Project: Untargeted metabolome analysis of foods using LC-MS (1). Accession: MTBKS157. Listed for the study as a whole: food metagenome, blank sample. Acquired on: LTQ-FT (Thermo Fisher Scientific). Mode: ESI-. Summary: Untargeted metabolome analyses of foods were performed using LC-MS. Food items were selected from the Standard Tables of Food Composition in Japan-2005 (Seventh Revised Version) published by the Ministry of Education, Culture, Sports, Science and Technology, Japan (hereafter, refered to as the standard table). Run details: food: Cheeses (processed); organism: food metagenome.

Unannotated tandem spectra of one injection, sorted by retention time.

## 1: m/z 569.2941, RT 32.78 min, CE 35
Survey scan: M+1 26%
228.133/1.6;
321.960/1.0;
340.392/1.3;
418.391/1.0;
419.484/1.1;
436.344/29.6;
437.427/7.2;
440.408/4.5;
454.345/83.0;
455.461/20.5;
508.413/1.8;
525.573/1.7;
533.347/4.3;
534.379/1.4;
551.359/100.0;
552.353/28.7

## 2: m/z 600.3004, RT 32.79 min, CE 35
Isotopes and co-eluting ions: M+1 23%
180.069/6.7;
181.060/5.4;
197.130/10.3;
212.156/50.9;
224.034/11.6;
229.182/16.7;
230.208/18.6;
238.053/2.8;
241.192/100.0;
256.196/14.4;
259.264/3.5;
296.294/29.5;
340.163/56.9;
352.264/5.1;
358.334/18.0;
369.331/13.2;
387.324/19.2;
449.269/3.2;
452.864/9.4;
453.535/4.9;
467.209/14.3;
471.385/6.3;
484.433/10.2;
538.423/3.0;
565.388/7.6;
581.741/6.7;
582.393/80.0;
583.486/70.4

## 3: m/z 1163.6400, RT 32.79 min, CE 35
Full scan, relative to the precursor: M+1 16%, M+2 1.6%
354.254/9.4;
355.261/4.7;
451.392/3.6;
453.177/3.2;
469.302/2.4;
711.487/16.0;
712.479/36.3;
713.456/38.0;
714.498/4.1;
803.672/3.1;
804.746/8.9;
805.609/11.5;
806.595/5.5;
841.604/3.2;
884.597/2.3;
900.580/12.4;
901.616/55.5;
902.580/100.0;
903.543/19.0;
915.308/3.0;
916.495/4.4;
1031.012/3.2;
1031.685/5.0;
1065.363/7.4;
1126.506/3.1;
1144.593/49.5;
1145.575/28.1;
1146.678/5.4

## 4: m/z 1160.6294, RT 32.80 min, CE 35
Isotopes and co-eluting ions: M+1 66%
336.279/1.7;
354.320/10.1;
355.379/3.3;
451.373/3.6;
452.384/4.3;
694.433/2.2;
711.482/25.0;
712.459/41.6;
713.441/6.9;
787.541/1.4;
803.627/5.3;
804.608/12.3;
805.612/6.2;
839.700/1.9;
840.532/3.8;
857.712/1.6;
897.612/1.9;
900.668/31.7;
901.595/100.0;
902.624/25.1;
915.663/3.6;
1030.641/5.9;
1031.649/2.7;
1032.666/1.4;
1126.769/3.4;
1143.551/37.8;
1144.638/23.8;
1145.552/3.7

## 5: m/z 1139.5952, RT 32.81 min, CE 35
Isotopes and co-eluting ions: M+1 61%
407.033/8.8;
606.392/17.1;
841.550/60.9;
957.609/25.3;
1007.565/70.5;
1059.726/14.0;
1094.685/18.8;
1120.690/100.0

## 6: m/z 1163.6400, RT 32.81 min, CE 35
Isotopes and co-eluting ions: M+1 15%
354.344/8.4;
355.303/8.6;
356.340/2.8;
451.289/3.5;
452.365/3.8;
711.406/12.2;
712.470/29.2;
713.462/36.0;
714.591/4.3;
787.718/2.7;
803.528/2.7;
804.613/7.3;
805.611/10.9;
806.595/5.7;
841.656/4.5;
858.428/2.9;
900.666/17.6;
901.586/41.6;
902.526/100.0;
903.583/19.8;
916.608/2.7;
1031.532/5.3;
1033.807/2.8;
1065.331/4.6;
1127.571/3.1;
1144.591/45.5;
1145.584/29.5;
1146.596/3.5

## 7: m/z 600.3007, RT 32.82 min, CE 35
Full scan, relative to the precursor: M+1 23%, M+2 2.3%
180.153/6.1;
181.035/3.8;
197.159/6.9;
212.121/53.4;
224.101/10.4;
229.210/18.1;
230.189/19.1;
238.086/6.0;
241.185/100.0;
256.174/8.9;
296.262/21.7;
340.199/65.9;
352.246/9.0;
358.332/15.6;
369.253/12.4;
370.269/2.9;
387.258/21.3;
409.282/3.0;
452.070/4.2;
453.300/6.5;
467.255/4.2;
471.329/8.1;
484.418/5.3;
538.460/5.5;
565.324/6.1;
581.439/2.8;
582.348/77.5;
583.426/81.1

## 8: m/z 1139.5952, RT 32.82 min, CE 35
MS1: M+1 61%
426.713/24.3;
561.472/8.2;
617.515/75.2;
674.405/49.4;
734.195/42.8;
771.445/28.8;
802.661/9.1;
812.394/17.0;
842.329/87.4;
855.855/26.1;
899.546/100.0;
1028.021/30.8;
1043.656/6.5;
1091.621/8.2;
1097.823/13.5;
1104.615/11.7;
1105.251/40.2;
1122.535/53.4;
1123.712/7.4

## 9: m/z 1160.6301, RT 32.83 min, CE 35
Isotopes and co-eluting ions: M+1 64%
336.284/2.5;
354.260/9.7;
355.262/4.2;
451.214/5.2;
452.318/3.0;
694.472/2.4;
711.430/26.5;
712.474/40.7;
713.531/8.3;
787.511/2.3;
803.613/7.4;
804.612/11.8;
805.548/6.2;
840.603/3.4;
857.713/3.2;
884.201/3.8;
900.511/23.8;
901.537/100.0;
902.538/21.0;
915.727/3.2;
1030.479/5.8;
1031.633/2.0;
1032.762/2.1;
1125.708/2.2;
1126.663/1.9;
1143.596/38.2;
1144.605/21.7;
1145.615/4.5

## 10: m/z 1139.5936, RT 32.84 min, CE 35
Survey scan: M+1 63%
602.317/13.6;
665.571/34.7;
861.491/29.8;
880.781/34.6;
977.708/3.6;
1103.439/34.5;
1121.287/100.0;
1122.774/13.6

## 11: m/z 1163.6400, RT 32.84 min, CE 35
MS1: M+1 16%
337.293/2.9;
354.281/6.6;
355.268/6.4;
356.405/2.4;
451.270/3.2;
452.374/4.7;
453.312/2.7;
694.752/2.3;
711.493/16.4;
712.482/32.5;
713.485/34.6;
714.559/3.6;
803.706/3.0;
804.725/8.7;
805.682/11.3;
806.583/4.2;
841.594/4.3;
900.486/12.1;
901.579/49.1;
902.529/100.0;
903.662/18.0;
916.554/2.8;
1031.565/6.3;
1065.433/5.7;
1126.864/2.4;
1144.634/50.6;
1145.631/23.5;
1146.657/3.9

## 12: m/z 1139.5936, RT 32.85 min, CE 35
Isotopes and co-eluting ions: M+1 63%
482.659/3.3;
483.297/3.5;
489.557/4.2;
495.489/10.5;
539.745/6.8;
617.542/12.9;
624.323/3.3;
674.384/38.2;
811.051/9.2;
811.980/22.3;
842.582/6.3;
863.041/4.9;
899.688/100.0;
915.706/9.5;
1025.709/5.4;
1078.770/8.4;
1096.720/2.9;
1097.769/6.9;
1122.622/29.7;
1123.539/22.7

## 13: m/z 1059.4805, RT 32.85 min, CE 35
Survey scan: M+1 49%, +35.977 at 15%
476.383/7.1;
520.278/7.1;
656.333/4.2;
666.438/2.3;
674.356/4.5;
700.423/4.8;
718.373/35.5;
735.477/2.7;
917.635/4.3;
931.618/5.1;
943.582/5.1;
961.500/100.0;
1041.487/3.0

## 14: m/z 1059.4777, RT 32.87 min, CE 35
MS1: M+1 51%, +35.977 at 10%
476.395/6.9;
520.383/6.6;
656.375/3.4;
666.353/2.2;
674.411/4.2;
700.404/4.0;
718.380/36.4;
735.468/1.9;
833.374/1.2;
917.519/4.4;
931.524/4.3;
943.520/6.8;
961.483/100.0;
1041.493/2.5

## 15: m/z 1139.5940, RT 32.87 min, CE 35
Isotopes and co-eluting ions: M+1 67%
517.468/15.0;
534.587/23.4;
626.319/9.4;
674.820/12.2;
763.372/13.9;
766.527/9.4;
1011.727/11.3;
1034.759/17.4;
1043.797/36.0;
1051.370/20.6;
1061.330/100.0;
1068.155/35.0;
1095.772/36.3;
1096.770/23.4;
1104.563/9.4;
1120.786/31.2;
1121.803/100.0

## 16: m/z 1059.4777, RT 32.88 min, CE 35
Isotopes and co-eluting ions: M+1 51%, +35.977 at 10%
476.340/7.4;
477.461/1.7;
520.302/8.5;
521.302/2.2;
649.513/1.2;
656.417/3.1;
666.463/2.7;
674.350/4.6;
675.483/1.3;
700.354/4.8;
701.471/1.6;
718.398/36.6;
719.415/13.4;
735.424/2.0;
917.505/3.3;
918.571/1.7;
931.514/4.6;
932.537/2.3;
943.562/5.8;
944.523/2.9;
961.543/100.0;
962.494/46.6;
1041.501/2.4;
1042.532/1.4

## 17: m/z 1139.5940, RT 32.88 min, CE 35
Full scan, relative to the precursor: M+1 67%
465.398/2.4;
493.437/3.1;
497.556/3.7;
600.054/5.9;
617.490/6.6;
674.481/55.6;
685.650/3.3;
768.487/6.1;
771.978/2.4;
812.522/6.2;
813.178/4.0;
822.604/5.6;
842.311/4.4;
844.863/3.2;
855.891/18.3;
881.779/3.1;
884.381/2.5;
899.693/100.0;
938.024/6.4;
973.812/12.4;
991.294/2.5;
1041.691/3.7;
1069.553/6.7;
1096.338/8.6;
1110.432/5.4;
1122.154/28.1;
1122.966/26.1;
1123.785/16.9

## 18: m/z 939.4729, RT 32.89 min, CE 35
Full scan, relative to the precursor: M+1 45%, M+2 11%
363.313/2.2;
499.490/1.0;
564.236/1.4;
581.379/2.5;
627.360/1.8;
645.483/1.7;
689.419/2.0;
692.495/1.1;
749.494/4.0;
840.506/1.2;
877.494/6.3;
895.475/100.0;
921.465/2.7

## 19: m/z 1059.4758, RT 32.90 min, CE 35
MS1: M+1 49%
476.322/7.0;
477.432/1.9;
520.298/8.2;
521.386/1.8;
656.377/3.4;
657.430/1.1;
666.366/3.3;
667.521/1.1;
674.463/3.8;
675.374/2.0;
700.378/3.6;
701.311/2.1;
718.377/35.7;
719.369/14.7;
735.462/2.6;
833.422/1.8;
917.591/3.4;
918.569/2.2;
931.543/4.1;
932.512/2.0;
943.515/5.3;
944.620/2.8;
961.572/100.0;
962.541/60.2;
1041.470/2.2;
1042.433/1.4

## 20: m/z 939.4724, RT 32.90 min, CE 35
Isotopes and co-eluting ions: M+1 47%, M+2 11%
363.309/2.3;
564.332/1.3;
581.482/2.2;
627.316/1.8;
645.504/2.0;
689.532/1.8;
692.414/1.3;
749.382/3.9;
877.463/7.2;
895.517/100.0;
921.454/3.1

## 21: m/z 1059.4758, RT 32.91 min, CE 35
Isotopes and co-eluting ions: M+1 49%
476.416/4.5;
477.406/4.2;
520.319/4.4;
521.364/7.3;
657.447/3.0;
666.409/1.9;
667.471/2.6;
674.461/2.4;
675.422/4.0;
676.489/2.3;
700.434/1.8;
701.385/3.8;
702.446/1.9;
718.450/14.7;
719.407/33.6;
720.404/17.1;
834.420/1.7;
918.533/3.4;
919.651/3.0;
932.461/4.5;
933.464/3.9;
944.547/5.0;
945.610/5.2;
961.942/11.7;
962.577/100.0;
963.534/79.3;
1042.573/3.3;
1043.612/1.7

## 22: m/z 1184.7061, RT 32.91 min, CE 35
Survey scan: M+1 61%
899.632/3.5;
943.630/1.6;
1140.677/100.0;
1166.714/2.5

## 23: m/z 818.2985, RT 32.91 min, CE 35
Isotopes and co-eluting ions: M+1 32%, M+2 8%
348.218/6.8;
392.292/4.1;
473.408/1.2;
495.346/1.1;
658.323/2.2;
676.413/17.2;
702.373/3.9;
720.416/100.0;
800.266/2.1

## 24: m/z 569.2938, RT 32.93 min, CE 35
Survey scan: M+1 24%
228.130/2.6;
322.123/1.2;
418.447/1.8;
436.360/32.2;
440.435/4.4;
446.309/1.2;
454.359/100.0;
464.475/1.2;
507.693/1.1;
508.494/1.6;
533.310/5.5;
551.350/85.3;
552.267/4.8

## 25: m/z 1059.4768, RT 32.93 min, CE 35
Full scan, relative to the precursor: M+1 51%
476.305/6.7;
477.398/1.8;
520.320/9.3;
521.297/3.7;
649.482/1.2;
656.417/4.2;
657.422/2.4;
666.435/3.5;
667.555/1.8;
674.292/3.6;
675.519/2.4;
700.361/4.7;
701.498/3.1;
718.378/42.1;
719.384/20.5;
735.337/1.6;
736.472/1.6;
834.500/1.1;
917.616/3.1;
918.554/2.7;
931.497/4.6;
932.522/3.9;
943.498/5.9;
944.531/4.6;
961.493/100.0;
962.618/82.0;
1041.532/2.5;
1042.455/1.9

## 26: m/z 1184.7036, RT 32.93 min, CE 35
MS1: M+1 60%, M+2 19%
899.732/3.0;
943.550/2.3;
1140.664/100.0;
1166.577/2.3

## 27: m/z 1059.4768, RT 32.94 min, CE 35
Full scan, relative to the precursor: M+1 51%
476.382/3.7;
477.364/2.8;
520.321/3.4;
521.331/4.5;
656.362/1.1;
657.405/2.2;
667.418/1.9;
674.328/1.5;
675.414/3.0;
700.460/1.3;
701.423/2.8;
718.400/10.8;
719.424/27.3;
720.453/5.0;
736.461/1.6;
918.468/3.7;
932.394/4.3;
933.670/1.4;
944.576/5.3;
945.553/1.4;
962.524/100.0;
963.506/27.3;
1042.420/2.1

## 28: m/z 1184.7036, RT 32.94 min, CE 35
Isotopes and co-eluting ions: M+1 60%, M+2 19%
899.578/2.9;
900.710/1.3;
943.576/1.9;
1140.738/100.0;
1141.691/57.3;
1166.710/2.0;
1167.809/1.5

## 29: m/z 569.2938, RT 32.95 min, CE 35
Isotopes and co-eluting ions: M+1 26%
210.116/1.2;
228.163/1.3;
339.298/1.6;
340.349/1.6;
418.288/1.4;
436.297/30.3;
440.323/3.1;
454.343/100.0;
508.383/2.6;
525.498/1.3;
533.393/5.4;
551.366/93.7;
552.262/4.6

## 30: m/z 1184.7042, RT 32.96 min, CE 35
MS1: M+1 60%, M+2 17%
899.635/2.8;
943.667/2.2;
1140.693/100.0;
1166.606/2.1

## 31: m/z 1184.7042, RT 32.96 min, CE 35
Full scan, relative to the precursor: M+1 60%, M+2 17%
899.724/3.4;
900.649/1.2;
943.578/2.3;
944.582/1.5;
1140.705/100.0;
1141.722/61.0;
1166.745/1.8;
1167.685/1.4

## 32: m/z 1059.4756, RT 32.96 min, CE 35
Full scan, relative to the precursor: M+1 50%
476.330/3.3;
477.386/3.6;
520.338/3.4;
521.340/4.6;
649.403/1.0;
657.387/2.1;
667.482/2.0;
674.398/1.4;
675.453/3.4;
700.362/1.0;
701.417/2.9;
718.391/10.9;
719.395/27.2;
720.499/7.4;
736.537/1.2;
918.493/3.1;
919.632/1.5;
932.538/4.2;
933.544/1.5;
944.500/5.2;
945.546/2.2;
962.539/100.0;
963.534/32.0;
1042.499/2.7

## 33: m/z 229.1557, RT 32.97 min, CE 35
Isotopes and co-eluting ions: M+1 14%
115.036/2.4;
130.015/56.9;
185.094/100.0;
211.139/2.3

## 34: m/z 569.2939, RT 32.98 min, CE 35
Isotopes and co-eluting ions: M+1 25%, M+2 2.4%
228.109/1.3;
340.387/1.6;
418.315/2.1;
436.342/33.6;
440.379/4.1;
454.363/91.2;
464.392/1.4;
508.384/2.0;
533.372/4.3;
551.333/100.0;
552.263/5.4

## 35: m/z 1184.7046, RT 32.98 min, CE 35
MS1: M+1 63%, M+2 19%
899.737/2.9;
900.619/1.4;
943.510/2.4;
1140.747/100.0;
1141.691/60.0;
1166.690/2.0;
1167.643/1.8

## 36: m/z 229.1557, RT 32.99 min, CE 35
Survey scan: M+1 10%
113.862/1.5;
115.076/2.9;
130.007/55.3;
185.093/100.0;
211.161/1.9

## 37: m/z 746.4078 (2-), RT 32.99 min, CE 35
340.326/19.2;
358.405/3.3;
491.402/4.7;
509.010/6.4;
573.019/9.0;
583.454/7.1;
611.398/5.0;
628.607/4.5;
629.639/100.0;
642.517/2.9;
677.959/68.5;
678.624/37.2;
714.303/2.7;
716.343/3.2;
737.585/14.7;
738.257/3.1;
756.548/2.7;
864.431/7.0;
881.480/3.6;
900.602/2.9;
1018.539/4.7;
1091.578/3.9;
1134.057/4.1;
1134.701/20.0;
1135.570/10.4;
1151.651/9.8;
1152.693/2.9;
1259.787/2.8

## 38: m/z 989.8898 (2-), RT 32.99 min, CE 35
835.442/9.5;
844.417/100.0;
857.489/1.1;
927.463/1.9;
945.506/6.7;
967.665/5.0;
971.812/5.1;
1398.673/3.3

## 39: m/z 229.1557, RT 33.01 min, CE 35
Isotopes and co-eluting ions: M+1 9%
115.085/2.7;
129.993/61.2;
185.142/100.0;
211.102/2.3

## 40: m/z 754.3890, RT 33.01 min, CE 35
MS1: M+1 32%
639.474/8.0;
719.456/100.0;
736.425/79.4;
737.357/5.6

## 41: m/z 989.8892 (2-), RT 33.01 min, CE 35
699.023/1.5;
835.444/13.0;
844.428/100.0;
857.554/2.0;
958.916/1.5;
968.035/5.8;
971.771/2.6;
1398.524/3.0;
1689.705/1.3

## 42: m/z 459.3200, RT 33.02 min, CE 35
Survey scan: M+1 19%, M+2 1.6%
185.170/1.2;
199.036/4.2;
229.185/58.4;
241.156/16.1;
259.189/3.7;
312.256/1.2;
330.243/100.0;
441.318/6.4

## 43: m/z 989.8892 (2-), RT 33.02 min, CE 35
698.904/1.1;
835.524/8.2;
844.490/100.0;
857.560/2.2;
958.967/1.9;
968.043/5.4;
971.986/1.7;
1398.552/2.1

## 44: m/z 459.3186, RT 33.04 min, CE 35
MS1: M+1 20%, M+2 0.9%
185.226/2.5;
197.213/1.0;
199.149/6.0;
229.147/100.0;
241.189/22.5;
259.089/3.4;
330.204/89.0;
415.262/1.3;
441.313/7.6

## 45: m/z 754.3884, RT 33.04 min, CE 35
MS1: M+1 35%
639.576/7.2;
719.407/100.0;
736.420/75.1;
737.477/4.4

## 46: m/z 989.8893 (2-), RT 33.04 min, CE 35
699.019/1.3;
822.432/1.2;
835.408/10.4;
844.410/100.0;
857.423/1.9;
958.974/1.8;
967.941/4.9;
971.930/1.7;
1398.518/2.5

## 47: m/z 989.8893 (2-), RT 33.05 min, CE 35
699.023/1.8;
835.607/9.2;
844.530/100.0;
857.382/1.2;
958.977/1.8;
967.950/4.3;
972.071/2.0;
1398.520/2.3

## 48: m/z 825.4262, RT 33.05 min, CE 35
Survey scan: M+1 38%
710.619/7.2;
790.427/100.0;
807.437/96.5;
808.485/2.9;
815.625/2.9

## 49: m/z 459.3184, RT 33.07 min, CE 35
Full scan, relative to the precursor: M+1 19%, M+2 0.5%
185.159/2.3;
199.100/6.4;
229.152/100.0;
241.215/29.7;
259.129/3.1;
330.162/84.8;
415.369/1.8;
441.312/14.1

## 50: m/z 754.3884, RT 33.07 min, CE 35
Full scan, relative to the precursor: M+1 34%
639.464/8.7;
719.443/100.0;
736.461/72.9;
737.392/5.1

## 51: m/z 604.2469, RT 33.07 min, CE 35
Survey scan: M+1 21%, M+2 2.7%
241.188/2.7;
246.221/1.4;
282.120/1.3;
321.213/1.3;
339.176/4.1;
344.189/2.9;
455.188/1.0;
524.320/1.2;
542.309/1.2;
568.293/4.7;
586.294/100.0
